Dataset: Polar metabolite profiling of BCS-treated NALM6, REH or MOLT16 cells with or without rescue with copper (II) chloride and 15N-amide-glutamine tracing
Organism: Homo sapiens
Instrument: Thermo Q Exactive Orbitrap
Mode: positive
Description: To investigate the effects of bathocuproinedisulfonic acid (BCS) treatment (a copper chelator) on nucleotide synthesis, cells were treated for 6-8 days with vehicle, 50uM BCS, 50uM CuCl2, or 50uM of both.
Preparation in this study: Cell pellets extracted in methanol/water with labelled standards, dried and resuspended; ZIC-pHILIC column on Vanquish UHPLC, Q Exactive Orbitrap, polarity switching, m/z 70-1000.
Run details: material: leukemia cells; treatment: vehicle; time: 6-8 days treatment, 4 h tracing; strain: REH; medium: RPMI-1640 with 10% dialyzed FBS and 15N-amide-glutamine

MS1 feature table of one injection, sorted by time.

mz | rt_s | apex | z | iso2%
256.104 | 536 | 4.9e5 | - | -
395.014 | 536 | 3.1e5 | - | -
310.125 | 536 | 3.0e5 | - | -
286.054 | 536 | 2.2e5 | - | -
146.165 | 536 | 1.9e5 | - | -
414.061 | 536 | 1.6e5 | - | -
355.021 | 536 | 1.6e5 | - | -
288.054 | 536 | 1.6e5 | - | -
322.112 | 536 | 1.3e5 | - | -
230.113 | 536 | 1.2e5 | - | -
663.452 | 536 | 1.2e5 | - | -
194.118 | 536 | 1.2e5 | - | -
181.050 | 536 | 1.2e5 | - | -
232.101 | 536 | 1.1e5 | - | -
229.198 | 536 | 1.0e5 | - | -
284.076 | 536 | 1.0e5 | - | -
274.091 | 536 | 9.5e4 | - | -
264.070 | 538 | 4.2e5 | - | -
405.208 | 538 | 3.6e5 | - | -
309.226 | 538 | 1.5e5 | - | -
279.090 | 538 | 1.2e5 | - | -
406.097 | 538 | 1.2e5 | - | -
227.103 | 538 | 9.5e4 | - | -
226.180 | 539 | 9.0e5 | 1 | -
155.045 | 539 | 7.6e5 | - | -
293.086 | 539 | 7.5e5 | - | -
232.042 | 539 | 7.4e5 | - | -
269.098 | 539 | 6.6e5 | 1 | -
173.056 | 539 | 6.5e5 | - | -
162.076 | 539 | 4.8e5 | - | -
334.123 | 539 | 4.2e5 | - | -
214.032 | 539 | 4.1e5 | - | -
204.044 | 539 | 4.0e5 | - | -
379.097 | 539 | 3.0e5 | - | -
361.086 | 539 | 2.8e5 | - | -
292.102 | 539 | 2.5e5 | - | -
371.040 | 539 | 2.3e5 | - | -
172.133 | 539 | 2.2e5 | - | -
204.087 | 539 | 1.8e5 | - | -
212.165 | 539 | 1.3e5 | - | -
308.096 | 539 | 1.2e5 | - | -
280.101 | 539 | 1.2e5 | - | -
417.113 | 539 | 1.2e5 | - | -
324.091 | 539 | 1.1e5 | - | -
319.075 | 539 | 9.1e4 | - | -
135.055 | 539 | 7.7e4 | - | -
348.069 | 541 | 9.1e5 | - | -
323.093 | 541 | 8.4e5 | - | -
339.107 | 541 | 7.4e5 | - | -
244.190 | 541 | 6.2e5 | - | -
391.097 | 541 | 5.9e5 | - | -
223.092 | 541 | 5.9e5 | - | -
164.085 | 541 | 4.5e5 | - | -
419.081 | 541 | 4.4e5 | - | -
228.111 | 541 | 4.3e5 | - | -
110.071 | 541 | 3.8e5 | - | -
123.041 | 541 | 3.4e5 | - | -
323.107 | 541 | 3.2e5 | - | -
237.108 | 541 | 2.9e5 | - | -
135.081 | 541 | 2.7e5 | - | -
207.098 | 541 | 2.4e5 | - | -
316.063 | 541 | 2.3e5 | - | -
119.045 | 541 | 2.3e5 | - | -
164.091 | 541 | 2.2e5 | - | -
290.086 | 541 | 2.2e5 | - | -
265.102 | 541 | 2.0e5 | - | -
353.118 | 541 | 1.9e5 | - | -
211.108 | 541 | 1.8e5 | - | -
502.137 | 541 | 1.7e5 | - | -
188.103 | 541 | 1.5e5 | - | -
343.075 | 541 | 1.5e5 | - | -
192.040 | 541 | 1.4e5 | - | -
267.118 | 541 | 1.4e5 | - | -
329.144 | 541 | 1.3e5 | - | -
177.087 | 541 | 1.3e5 | - | -
362.107 | 541 | 1.2e5 | - | -
331.112 | 541 | 1.2e5 | - | -
396.112 | 541 | 1.2e5 | - | -
163.133 | 541 | 1.2e5 | - | -
377.117 | 541 | 1.1e5 | - | -
429.124 | 541 | 1.1e5 | - | -
168.077 | 541 | 1.1e5 | - | -
169.061 | 541 | 8.9e4 | - | -
350.063 | 542 | 6.3e5 | - | -
265.111 | 542 | 5.1e5 | - | -
72.081 | 542 | 3.3e5 | - | -
582.988 | 542 | 2.1e5 | - | -
383.011 | 542 | 1.8e5 | - | -
456.070 | 542 | 1.1e5 | - | -
199.144 | 542 | 1.0e5 | - | -
243.049 | 542 | 9.2e4 | - | -
290.240 | 542 | 8.4e4 | - | -
212.103 | 542 | 8.1e4 | - | -
136.062 | 544 | 6.6e5 | - | -
164.067 | 544 | 2.5e5 | - | -
461.358 | 544 | 1.5e5 | - | -
421.334 | 544 | 1.4e5 | - | -
261.071 | 544 | 1.3e5 | - | -
139.018 | 544 | 1.0e5 | - | -
88.022 | 544 | 1.0e5 | - | -
228.195 | 545 | 7.1e5 | - | -
243.097 | 545 | 7.0e5 | - | -
73.790 | 545 | 5.8e5 | - | -
181.097 | 545 | 5.6e5 | - | -
686.093 | 545 | 4.9e5 | - | -
317.122 | 545 | 2.9e5 | - | -
139.123 | 545 | 2.1e5 | - | -
138.056 | 545 | 2.1e5 | - | -
542.069 | 545 | 1.7e5 | - | -
198.186 | 545 | 1.3e5 | - | -
190.050 | 545 | 1.3e5 | - | -
327.007 | 545 | 1.2e5 | - | -
152.082 | 545 | 1.2e5 | - | -
100.039 | 545 | 1.1e5 | - | -
276.194 | 545 | 1.0e5 | - | -
128.082 | 545 | 9.7e4 | - | -
212.055 | 545 | 9.0e4 | - | -
172.142 | 545 | 8.6e4 | - | -
332.561 | 546 | 8.4e5 | 2 | -
100.112 | 546 | 6.0e5 | - | -
102.128 | 546 | 2.1e5 | - | -
90.091 | 546 | 1.5e5 | - | -
302.243 | 546 | 1.3e5 | - | -
144.029 | 546 | 1.2e5 | - | -
138.092 | 546 | 1.1e5 | - | -
128.107 | 546 | 1.1e5 | - | -
155.011 | 546 | 8.3e4 | - | -
153.077 | 549 | 6.8e5 | - | -
81.045 | 549 | 6.5e5 | - | -
166.109 | 549 | 5.9e5 | - | -
167.093 | 549 | 5.7e5 | - | -
101.071 | 549 | 4.8e5 | - | -
236.076 | 552 | 7.1e5 | - | -
289.102 | 552 | 4.5e5 | - | -
789.125 | 552 | 4.1e5 | - | -
390.059 | 552 | 3.2e5 | - | -
143.049 | 552 | 2.4e5 | - | -
273.018 | 552 | 1.6e5 | - | -
167.049 | 554 | 7.0e5 | - | -
508.124 | 554 | 6.8e5 | - | -
192.087 | 554 | 6.8e5 | - | -
437.091 | 554 | 5.3e5 | - | -
222.061 | 554 | 5.0e5 | - | -
183.040 | 554 | 4.8e5 | - | -
398.032 | 554 | 4.5e5 | - | -
263.075 | 554 | 3.8e5 | - | -
344.072 | 554 | 3.6e5 | - | -
380.081 | 554 | 3.2e5 | - | -
523.048 | 554 | 3.0e5 | - | -
75.031 | 554 | 3.0e5 | - | -
108.012 | 554 | 2.5e5 | - | -
73.789 | 554 | 2.3e5 | - | -
127.022 | 554 | 1.9e5 | - | -
95.013 | 555 | 7.9e5 | - | -
231.097 | 555 | 7.4e5 | - | -
486.071 | 555 | 6.7e5 | - | -
416.066 | 555 | 4.2e5 | - | -
282.081 | 555 | 2.7e5 | - | -
848.127 | 555 | 2.1e5 | - | -
80.050 | 555 | 2.1e5 | - | -
391.017 | 555 | 1.9e5 | - | -
307.064 | 555 | 1.8e5 | - | -
103.052 | 555 | 1.7e5 | - | -
200.184 | 555 | 1.4e5 | - | -
163.098 | 557 | 9.2e5 | - | -
375.039 | 557 | 9.0e5 | 1 | -
130.062 | 557 | 7.1e5 | - | -
137.082 | 557 | 7.0e5 | - | -
261.107 | 557 | 3.2e5 | - | -
113.071 | 557 | 2.2e5 | - | -
351.102 | 557 | 2.1e5 | - | -
266.086 | 558 | 7.1e5 | - | -
85.052 | 558 | 4.7e5 | - | -
230.065 | 558 | 3.1e5 | - | -
284.028 | 558 | 2.8e5 | - | -
626.975 | 558 | 2.4e5 | - | -
335.107 | 558 | 2.2e5 | - | -
354.101 | 558 | 2.0e5 | - | -
196.120 | 560 | 8.4e5 | - | -
178.109 | 560 | 8.1e5 | - | -
130.058 | 560 | 6.4e5 | - | -
430.107 | 560 | 3.1e5 | - | -
351.054 | 560 | 2.4e5 | - | -
284.069 | 560 | 2.1e5 | - | -
156.029 | 561 | 5.2e5 | - | -
306.081 | 561 | 4.7e5 | - | -
360.149 | 561 | 3.8e5 | - | -
267.060 | 561 | 3.8e5 | - | -
144.982 | 561 | 3.4e5 | - | -
320.059 | 561 | 1.9e5 | - | -
134.058 | 563 | 9.5e5 | - | -
204.044 | 563 | 8.4e5 | - | -
291.081 | 563 | 8.3e5 | - | -
81.045 | 563 | 7.8e5 | - | -
88.039 | 563 | 7.7e5 | - | -
311.050 | 563 | 7.5e5 | - | -
394.077 | 563 | 7.0e5 | - | -
74.024 | 563 | 6.7e5 | - | -
237.006 | 563 | 6.2e5 | - | -
364.122 | 563 | 5.8e5 | - | -
